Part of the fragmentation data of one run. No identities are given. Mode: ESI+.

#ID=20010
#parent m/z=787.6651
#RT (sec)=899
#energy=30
| m/z | I(rel) |
| :-: | :-: |
| 184.0733 | 100 |
| 618.5560 | 4 |
| 184.0516 | 3 |
| 86.0967 | 2 |
| 184.0948 | 2 |

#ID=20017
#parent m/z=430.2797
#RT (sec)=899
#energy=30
| m/z | I(rel) |
| :-: | :-: |
| 88.1119 | 100 |
| 102.1273 | 25 |
| 58.4122 | 21 |

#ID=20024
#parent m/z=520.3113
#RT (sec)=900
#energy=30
| m/z | I(rel) |
| :-: | :-: |
| 88.1119 | 100 |
| 102.1272 | 46 |
| 59.0604 | 44 |
| 127.1447 | 42 |

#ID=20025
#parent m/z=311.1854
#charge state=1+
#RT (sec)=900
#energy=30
| m/z | I(rel) |
| :-: | :-: |
| 151.1046 | 100 |
| 50.5236 | 96 |

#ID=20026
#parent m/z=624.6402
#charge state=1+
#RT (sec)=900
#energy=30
| m/z | I(rel) |
| :-: | :-: |
| 88.1120 | 100 |
| 375.3619 | 10 |
| 258.9802 | 9 |
| 423.9758 | 9 |

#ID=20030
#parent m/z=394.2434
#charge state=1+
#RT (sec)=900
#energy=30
| m/z | I(rel) |
| :-: | :-: |
| 138.0984 | 100 |
| 88.1112 | 99 |
| 55.0748 | 99 |
| 228.8239 | 98 |

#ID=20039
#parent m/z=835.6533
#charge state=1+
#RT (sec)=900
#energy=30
| m/z | I(rel) |
| :-: | :-: |
| 591.5732 | 100 |
| 102.0546 | 74 |
| 619.5706 | 31 |
| 184.0737 | 22 |
| 674.6479 | 14 |

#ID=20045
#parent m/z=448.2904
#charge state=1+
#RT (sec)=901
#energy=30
| m/z | I(rel) |
| :-: | :-: |
| 88.1120 | 100 |
| 59.0604 | 21 |
| 426.0005 | 14 |
| 64.9254 | 11 |

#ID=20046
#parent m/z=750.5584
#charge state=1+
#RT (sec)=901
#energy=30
| m/z | I(rel) |
| :-: | :-: |
| 88.1119 | 100 |
| 707.4955 | 20 |
| 164.0081 | 19 |
| 120.9658 | 14 |
| 587.5420 | 6 |
| 609.5255 | 5 |
| 109.1006 | 4 |
| 305.2830 | 4 |
| 708.4994 | 4 |
| 123.1179 | 3 |
| 81.0695 | 3 |
| 449.8887 | 3 |
| 95.0855 | 3 |
| 83.8801 | 3 |

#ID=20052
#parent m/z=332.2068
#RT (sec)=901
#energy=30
| m/z | I(rel) |
| :-: | :-: |
| 88.1122 | 100 |
| 146.3026 | 61 |
| 269.5957 | 58 |
| 59.2986 | 55 |
| 114.8361 | 55 |
| 124.8693 | 48 |

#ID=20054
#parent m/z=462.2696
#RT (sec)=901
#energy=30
| m/z | I(rel) |
| :-: | :-: |
| 88.1121 | 100 |
| 102.1274 | 70 |
| 59.0603 | 41 |
| 457.8514 | 30 |

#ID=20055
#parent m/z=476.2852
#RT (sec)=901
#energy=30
| m/z | I(rel) |
| :-: | :-: |
| 88.1118 | 100 |
| 59.0603 | 64 |
| 165.0932 | 51 |
| 84.0702 | 49 |
| 385.6611 | 41 |

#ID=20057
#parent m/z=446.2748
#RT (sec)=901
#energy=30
| m/z | I(rel) |
| :-: | :-: |
| 88.1118 | 100 |
| 102.1276 | 34 |
| 426.4666 | 18 |
| 92.9698 | 16 |

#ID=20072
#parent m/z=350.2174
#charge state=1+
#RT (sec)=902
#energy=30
| m/z | I(rel) |
| :-: | :-: |
| 109.1012 | 100 |
| 152.7364 | 100 |
| 168.5362 | 96 |
| 81.0702 | 92 |
| 75.1965 | 90 |
| 72.7343 | 87 |
| 58.4178 | 83 |

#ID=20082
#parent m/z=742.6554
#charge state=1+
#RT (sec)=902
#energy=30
| m/z | I(rel) |
| :-: | :-: |
| 88.1121 | 100 |
| 233.3495 | 59 |
| 161.4376 | 55 |
| 250.6132 | 54 |
| 83.6458 | 53 |
| 216.3480 | 49 |
| 112.5226 | 47 |

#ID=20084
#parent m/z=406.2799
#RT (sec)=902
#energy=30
| m/z | I(rel) |
| :-: | :-: |
| 88.1120 | 100 |
| 60.5867 | 36 |
| 99.0440 | 35 |
| 68.6917 | 33 |
| 97.0653 | 32 |
| 165.6645 | 31 |
| 63.1328 | 26 |

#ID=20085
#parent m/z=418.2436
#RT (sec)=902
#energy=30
| m/z | I(rel) |
| :-: | :-: |
| 88.1120 | 100 |
| 74.0965 | 48 |
| 59.0605 | 37 |
| 102.1284 | 34 |
| 364.1524 | 34 |
| 382.8792 | 30 |

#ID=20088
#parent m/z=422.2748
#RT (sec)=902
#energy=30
| m/z | I(rel) |
| :-: | :-: |
| 340.3217 | 100 |
| 59.0604 | 17 |
| 82.6125 | 13 |
| 65.3659 | 13 |
| 63.0479 | 13 |
| 64.7496 | 12 |
| 64.3380 | 12 |

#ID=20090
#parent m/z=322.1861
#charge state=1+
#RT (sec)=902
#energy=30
| m/z | I(rel) |
| :-: | :-: |
| 73.1490 | 100 |
| 255.4631 | 94 |
| 125.3936 | 86 |
| 118.3476 | 84 |

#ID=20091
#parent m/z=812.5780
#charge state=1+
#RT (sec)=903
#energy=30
| m/z | I(rel) |
| :-: | :-: |
| 184.0733 | 100 |
| 222.0145 | 53 |
| 544.1116 | 10 |
| 362.4394 | 9 |
| 206.8590 | 8 |

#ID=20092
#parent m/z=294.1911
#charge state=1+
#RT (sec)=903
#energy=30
| m/z | I(rel) |
| :-: | :-: |
| 120.7749 | 100 |
| 217.3903 | 98 |
| 92.1337 | 95 |
| 99.4574 | 93 |
| 265.8053 | 86 |
| 181.0723 | 85 |

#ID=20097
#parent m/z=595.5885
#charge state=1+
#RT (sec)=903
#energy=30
| m/z | I(rel) |
| :-: | :-: |
| 88.1117 | 100 |
| 375.0897 | 79 |
| 133.5334 | 76 |

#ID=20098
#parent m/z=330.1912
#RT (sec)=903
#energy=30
| m/z | I(rel) |
| :-: | :-: |
| 88.1119 | 100 |
| 51.9927 | 49 |
| 88.9867 | 45 |
| 167.1794 | 39 |

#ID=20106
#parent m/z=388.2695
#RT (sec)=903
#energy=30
| m/z | I(rel) |
| :-: | :-: |
| 88.1119 | 100 |
| 134.3017 | 13 |
| 336.3622 | 13 |
| 304.4966 | 12 |
| 59.0604 | 11 |
| 59.7718 | 10 |

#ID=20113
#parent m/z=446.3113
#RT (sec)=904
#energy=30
| m/z | I(rel) |
| :-: | :-: |
| 88.1120 | 100 |
| 102.1278 | 34 |
| 259.3994 | 17 |
| 69.2421 | 15 |
| 154.3993 | 15 |
| 248.2776 | 15 |
| 203.3431 | 15 |

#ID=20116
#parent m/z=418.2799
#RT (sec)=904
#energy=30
| m/z | I(rel) |
| :-: | :-: |
| 88.1120 | 100 |
| 157.0874 | 27 |
| 191.0524 | 23 |
| 164.0685 | 22 |

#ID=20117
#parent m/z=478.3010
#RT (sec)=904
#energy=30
| m/z | I(rel) |
| :-: | :-: |
| 88.1118 | 100 |
| 59.0601 | 8 |
| 93.8913 | 6 |
| 275.9571 | 5 |

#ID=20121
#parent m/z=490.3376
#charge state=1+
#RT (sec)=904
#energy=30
| m/z | I(rel) |
| :-: | :-: |
| 88.1120 | 100 |
| 424.0368 | 29 |
| 101.0372 | 26 |
| 140.1583 | 24 |

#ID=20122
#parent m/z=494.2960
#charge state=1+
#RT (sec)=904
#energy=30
| m/z | I(rel) |
| :-: | :-: |
| 64.4778 | 100 |
| 65.1101 | 99 |
| 125.2181 | 86 |
| 129.3900 | 85 |
| 59.0602 | 83 |
| 284.9993 | 83 |

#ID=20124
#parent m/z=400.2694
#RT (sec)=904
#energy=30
| m/z | I(rel) |
| :-: | :-: |
| 88.1121 | 100 |
| 102.1277 | 64 |
| 231.1173 | 29 |
| 272.8206 | 27 |

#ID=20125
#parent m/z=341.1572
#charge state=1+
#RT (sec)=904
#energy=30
| m/z | I(rel) |
| :-: | :-: |
| 341.1564 | 100 |
| 209.5115 | 84 |
| 88.5729 | 70 |
| 77.1176 | 67 |
| 104.4916 | 66 |

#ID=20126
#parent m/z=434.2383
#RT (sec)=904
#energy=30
| m/z | I(rel) |
| :-: | :-: |
| 88.1120 | 100 |
| 74.0963 | 49 |
| 59.0603 | 42 |
| 123.0818 | 29 |
| 287.7048 | 28 |

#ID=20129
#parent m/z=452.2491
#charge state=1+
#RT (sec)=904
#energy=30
| m/z | I(rel) |
| :-: | :-: |
| 133.0863 | 100 |
| 89.0593 | 49 |
| 181.2340 | 44 |
| 432.3319 | 43 |
| 218.9693 | 40 |
| 157.1815 | 38 |
| 244.0805 | 36 |

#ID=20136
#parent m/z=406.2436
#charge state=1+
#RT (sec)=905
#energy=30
| m/z | I(rel) |
| :-: | :-: |
| 88.1123 | 100 |
| 72.5942 | 55 |
| 56.5418 | 50 |
| 59.7907 | 49 |
| 51.6903 | 48 |
| 50.4371 | 45 |
| 187.9818 | 44 |

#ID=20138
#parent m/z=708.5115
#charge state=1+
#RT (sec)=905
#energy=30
| m/z | I(rel) |
| :-: | :-: |
| 551.3282 | 100 |
| 607.3911 | 89 |
| 495.2659 | 73 |
| 663.4550 | 58 |
| 608.3973 | 10 |
| 552.3343 | 10 |
| 439.2058 | 10 |
| 663.5857 | 7 |
| 551.4304 | 6 |
| 664.4611 | 6 |
| 607.5091 | 5 |

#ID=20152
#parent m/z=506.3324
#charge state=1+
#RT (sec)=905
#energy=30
| m/z | I(rel) |
| :-: | :-: |
| 88.1121 | 100 |
| 123.0808 | 31 |
| 391.4943 | 24 |

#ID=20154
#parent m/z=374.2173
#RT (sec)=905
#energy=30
| m/z | I(rel) |
| :-: | :-: |
| 88.1120 | 100 |
| 74.0964 | 49 |
| 141.9650 | 34 |
| 133.5346 | 28 |

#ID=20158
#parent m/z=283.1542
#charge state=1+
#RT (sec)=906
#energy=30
| m/z | I(rel) |
| :-: | :-: |
| 58.6307 | 100 |
| 60.4254 | 92 |
| 62.6062 | 88 |
| 197.8069 | 87 |
| 54.6758 | 85 |

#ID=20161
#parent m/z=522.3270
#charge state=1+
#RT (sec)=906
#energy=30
| m/z | I(rel) |
| :-: | :-: |
| 88.1120 | 100 |
| 97.0648 | 67 |
| 498.8760 | 64 |
| 67.0707 | 61 |
| 64.9307 | 60 |
| 59.0602 | 58 |
| 245.1231 | 54 |

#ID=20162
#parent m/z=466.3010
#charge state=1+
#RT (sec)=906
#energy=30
| m/z | I(rel) |
| :-: | :-: |
| 88.1123 | 100 |
| 61.3742 | 82 |
| 73.5880 | 72 |
| 101.2252 | 70 |
| 117.4711 | 67 |

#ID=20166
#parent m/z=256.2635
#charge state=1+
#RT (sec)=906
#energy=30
| m/z | I(rel) |
| :-: | :-: |
| 256.2630 | 100 |
| 194.0095 | 14 |
| 141.3409 | 12 |
| 248.3572 | 11 |
| 178.0741 | 11 |

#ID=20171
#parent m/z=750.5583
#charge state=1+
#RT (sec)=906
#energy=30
| m/z | I(rel) |
| :-: | :-: |
| 88.1119 | 100 |
| 724.8409 | 2 |

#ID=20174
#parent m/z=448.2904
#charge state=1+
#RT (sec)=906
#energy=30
| m/z | I(rel) |
| :-: | :-: |
| 88.1119 | 100 |
| 275.9590 | 13 |
| 431.9877 | 12 |
| 139.9510 | 12 |

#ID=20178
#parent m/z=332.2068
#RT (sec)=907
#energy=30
| m/z | I(rel) |
| :-: | :-: |
| 88.1121 | 100 |
| 295.9538 | 63 |
| 114.7682 | 53 |
| 122.8199 | 50 |
| 61.3054 | 47 |
| 178.3077 | 47 |
| 62.1833 | 45 |
| 267.8158 | 45 |

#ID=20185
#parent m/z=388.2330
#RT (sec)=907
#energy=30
| m/z | I(rel) |
| :-: | :-: |
| 88.1119 | 100 |
| 385.3657 | 16 |
| 90.5639 | 12 |
| 77.4396 | 12 |
| 136.7883 | 12 |
| 64.7461 | 11 |
| 208.2085 | 11 |
| 56.1729 | 11 |

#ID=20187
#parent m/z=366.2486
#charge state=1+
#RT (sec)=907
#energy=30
| m/z | I(rel) |
| :-: | :-: |
| 284.2944 | 100 |
| 65.1691 | 87 |
| 51.9310 | 82 |

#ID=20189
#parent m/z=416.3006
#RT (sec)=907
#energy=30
| m/z | I(rel) |
| :-: | :-: |
| 88.1120 | 100 |
| 95.9438 | 23 |
| 312.6964 | 21 |
| 240.8406 | 21 |

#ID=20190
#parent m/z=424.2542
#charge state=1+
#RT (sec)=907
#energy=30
| m/z | I(rel) |
| :-: | :-: |
| 89.0598 | 100 |
| 133.0849 | 80 |
| 88.1119 | 71 |
| 200.9251 | 71 |
| 79.9174 | 68 |
| 75.0454 | 67 |
| 176.9632 | 65 |
| 104.1415 | 56 |
| 88.0082 | 52 |

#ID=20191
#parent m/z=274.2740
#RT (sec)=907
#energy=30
| m/z | I(rel) |
| :-: | :-: |
| 274.2740 | 100 |
| 239.1280 | 32 |
| 193.1222 | 24 |
| 83.9715 | 20 |
| 113.0602 | 17 |

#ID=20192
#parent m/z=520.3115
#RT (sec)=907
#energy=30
| m/z | I(rel) |
| :-: | :-: |
| 88.1122 | 100 |
| 59.0602 | 59 |
| 102.1286 | 48 |
| 332.2496 | 46 |

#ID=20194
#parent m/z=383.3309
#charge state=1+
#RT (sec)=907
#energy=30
| m/z | I(rel) |
| :-: | :-: |
| 383.3330 | 100 |
| 98.0665 | 21 |
| 88.1120 | 20 |
| 207.0868 | 20 |
| 61.9397 | 19 |

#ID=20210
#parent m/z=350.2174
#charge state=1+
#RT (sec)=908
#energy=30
| m/z | I(rel) |
| :-: | :-: |
| 92.6140 | 100 |
| 95.4440 | 97 |
| 161.5911 | 93 |
| 337.0956 | 87 |

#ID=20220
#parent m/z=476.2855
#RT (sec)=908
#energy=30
| m/z | I(rel) |
| :-: | :-: |
| 88.1119 | 100 |
| 74.0966 | 41 |
| 59.0604 | 36 |
| 66.9045 | 28 |
| 109.1009 | 27 |

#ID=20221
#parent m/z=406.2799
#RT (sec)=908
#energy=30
| m/z | I(rel) |
| :-: | :-: |
| 88.1121 | 100 |
| 59.4112 | 62 |
| 213.8277 | 53 |
| 99.0431 | 52 |
| 57.8230 | 48 |
| 59.6620 | 45 |
| 99.4885 | 45 |

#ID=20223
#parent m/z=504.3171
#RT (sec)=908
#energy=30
| m/z | I(rel) |
| :-: | :-: |
| 88.1121 | 100 |
| 59.0604 | 29 |
| 71.3816 | 25 |
| 123.6620 | 22 |
| 196.9974 | 22 |
| 57.1336 | 22 |

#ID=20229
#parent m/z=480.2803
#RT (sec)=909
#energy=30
| m/z | I(rel) |
| :-: | :-: |
| 88.1121 | 100 |
| 91.1473 | 30 |
| 52.5854 | 27 |
| 66.7910 | 25 |

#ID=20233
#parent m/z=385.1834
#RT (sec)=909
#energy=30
| m/z | I(rel) |
| :-: | :-: |
| 88.1120 | 100 |
| 59.0604 | 58 |
| 109.0648 | 55 |
| 97.0648 | 54 |
| 107.0826 | 49 |
| 79.0348 | 42 |

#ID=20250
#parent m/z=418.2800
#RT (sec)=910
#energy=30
| m/z | I(rel) |
| :-: | :-: |
| 88.1121 | 100 |
| 102.1277 | 47 |
| 59.0604 | 44 |
| 74.0965 | 38 |
| 156.9573 | 29 |
| 61.0134 | 27 |

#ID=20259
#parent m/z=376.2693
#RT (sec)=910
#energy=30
| m/z | I(rel) |
| :-: | :-: |
| 88.1122 | 100 |
| 59.0604 | 59 |
| 74.0962 | 43 |
| 101.0597 | 41 |
| 97.0650 | 38 |
| 111.0802 | 38 |
| 113.0602 | 32 |
| 50.0276 | 27 |

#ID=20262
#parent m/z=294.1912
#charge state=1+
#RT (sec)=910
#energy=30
| m/z | I(rel) |
| :-: | :-: |
| 227.8834 | 100 |
| 58.0767 | 98 |
| 237.6279 | 95 |
| 94.9187 | 91 |
| 59.2423 | 88 |
| 261.4288 | 85 |
| 56.5845 | 85 |

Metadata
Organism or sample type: Caenorhabditis elegans
Instrument: Thermo Orbitrap ID-X Tribrid
Material: whole worms (day 1 adults)
Time: day 1 adult
Genotype: osm-8(dr170) mutant
Medium: NGM plates with OP50, 51 mM NaCl
Method: positive mode lipidomics, C18
Sample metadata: sample source: C.Elegans tissue
Dataset: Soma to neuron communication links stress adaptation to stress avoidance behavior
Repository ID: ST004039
